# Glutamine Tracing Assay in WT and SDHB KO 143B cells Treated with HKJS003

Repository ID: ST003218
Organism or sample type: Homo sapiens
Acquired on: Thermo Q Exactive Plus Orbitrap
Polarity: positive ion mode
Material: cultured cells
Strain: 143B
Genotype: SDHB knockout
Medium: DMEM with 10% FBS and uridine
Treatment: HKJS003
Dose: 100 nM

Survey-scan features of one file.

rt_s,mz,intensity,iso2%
829,142.098,2.0e4,-
831,118.090,5.5e4,-
831,183.102,3.1e4,-
831,379.969,2.2e4,-
832,150.027,2.7e4,-
832,257.905,2.3e4,-
834,138.103,2.8e4,-
834,300.892,2.6e4,-
834,169.170,2.6e4,-
834,200.201,2.4e4,-
834,187.144,2.0e4,-
835,240.143,2.5e4,-
835,96.064,2.3e4,-
836,222.962,3.5e4,-
836,175.090,3.3e4,-
836,686.202,3.1e4,-
836,760.221,3.0e4,-
838,133.099,4.5e4,-
838,268.104,3.2e4,-
838,100.040,3.0e4,-
838,285.200,2.4e4,-
839,526.432,3.5e4,-
839,180.138,3.3e4,-
839,475.957,2.9e4,-
841,174.113,3.5e4,-
841,111.021,3.4e4,-
841,160.097,2.5e4,-
841,167.093,2.3e4,-
842,130.164,4.2e4,-
842,123.092,2.4e4,-
842,236.899,2.3e4,-
844,226.905,3.2e4,-
844,203.934,3.1e4,-
844,202.918,2.8e4,-
844,122.060,2.4e4,-
845,255.232,2.9e4,-
845,383.218,2.6e4,-
845,420.332,2.6e4,-
845,220.206,2.4e4,-
847,171.102,3.6e4,-
847,105.070,3.0e4,-
847,482.406,2.7e4,-
847,179.991,2.4e4,-
848,152.082,3.2e4,-
848,200.201,2.6e4,-
848,160.902,2.5e4,-
848,384.967,2.4e4,-
850,180.045,3.1e4,-
850,239.201,2.7e4,-
850,137.082,2.3e4,-
850,336.087,2.2e4,-
852,104.107,1.2e5,-
852,75.103,3.9e4,-
852,130.164,3.5e4,-
852,377.229,2.6e4,-
854,151.035,1.4e5,-
854,206.191,3.2e4,-
854,237.164,2.8e4,-
854,185.184,2.5e4,-
855,133.099,4.1e4,-
855,87.094,3.1e4,-
855,198.113,3.0e4,-
855,91.071,2.6e4,-
855,454.870,2.5e4,-
855,131.070,2.5e4,-
855,373.322,2.5e4,-
855,256.984,2.3e4,-
855,213.185,2.3e4,-
857,239.164,2.7e4,-
857,109.065,2.7e4,-
858,125.096,2.4e4,-
858,142.098,2.1e4,-
860,111.081,3.1e4,-
860,351.938,2.8e4,-
860,289.274,2.8e4,-
860,160.153,2.5e4,-
861,91.055,6.4e4,-
861,76.104,3.4e4,-
861,163.123,2.9e4,-
861,202.918,2.6e4,-
863,150.027,3.1e4,-
864,172.146,3.0e4,-
864,211.169,2.9e4,-
864,192.175,2.9e4,-
864,283.227,2.6e4,-
864,122.060,2.4e4,-
865,222.149,2.9e4,-
865,132.166,2.6e4,-
867,274.994,3.6e4,-
867,181.031,3.6e4,-
867,111.044,2.6e4,-
867,156.918,2.1e4,-
868,187.181,3.7e4,-
870,118.082,5.3e4,-
870,130.154,4.6e4,-
870,130.098,4.0e4,-
870,389.346,2.4e4,-
871,114.055,3.8e4,-
871,180.045,2.8e4,-
871,192.062,2.7e4,-
